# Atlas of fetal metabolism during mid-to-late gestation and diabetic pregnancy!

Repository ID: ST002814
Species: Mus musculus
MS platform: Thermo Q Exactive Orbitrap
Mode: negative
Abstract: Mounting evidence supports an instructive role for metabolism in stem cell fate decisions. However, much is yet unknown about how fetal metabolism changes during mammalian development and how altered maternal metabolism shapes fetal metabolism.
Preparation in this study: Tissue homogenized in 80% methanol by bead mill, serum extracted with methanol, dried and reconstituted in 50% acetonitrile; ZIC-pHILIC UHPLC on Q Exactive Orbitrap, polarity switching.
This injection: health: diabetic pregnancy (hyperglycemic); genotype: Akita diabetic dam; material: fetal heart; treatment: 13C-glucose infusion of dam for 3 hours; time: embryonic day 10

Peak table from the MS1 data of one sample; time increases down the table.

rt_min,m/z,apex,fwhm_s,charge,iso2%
8.06,188.962,5.7e4,18,-,-
8.06,146.031,5.7e4,15,-,-
8.06,190.035,5.5e4,60,-,-
8.06,287.101,5.2e4,25,-,-
8.06,799.246,4.8e4,12,-,-
8.06,361.102,4.6e4,15,-,-
8.06,337.128,4.4e4,22,-,-
8.06,323.062,4.4e4,21,-,-
8.06,94.991,4.0e4,15,-,-
8.06,472.137,4.0e4,12,-,-
8.06,107.044,3.9e4,12,-,-
8.06,127.039,3.5e4,28,-,-
8.06,254.249,2.1e4,67,-,-
8.06,171.077,2.1e4,44,-,-
8.11,152.001,3.1e5,18,-,-
8.11,293.099,2.5e5,34,1,17
8.11,200.056,2.4e5,18,1,-
8.11,258.039,2.3e5,18,-,-
8.11,147.042,2.0e5,18,-,-
8.11,282.029,1.0e5,28,-,-
8.11,95.961,9.6e4,22,-,-
8.11,189.040,8.9e4,50,-,-
8.11,357.134,7.4e4,25,-,-
8.11,286.005,6.2e4,25,-,-
8.11,247.094,5.8e4,15,-,-
8.11,164.011,5.6e4,15,-,-
8.11,301.115,5.3e4,21,-,-
8.11,638.162,5.2e4,18,-,-
8.11,180.952,4.9e4,34,-,-
8.11,202.003,3.9e4,28,-,-
8.11,207.051,3.8e4,51,-,-
8.11,205.071,3.5e4,31,-,-
8.11,154.026,3.4e4,35,-,-
8.11,331.055,2.8e4,15,-,-
8.11,186.025,2.5e4,22,-,-
8.11,261.150,2.3e4,25,-,-
8.16,315.081,3.1e5,22,1,18
8.16,146.027,3.0e5,16,-,-
8.16,146.051,2.8e5,18,-,-
8.16,166.029,2.6e5,22,-,-
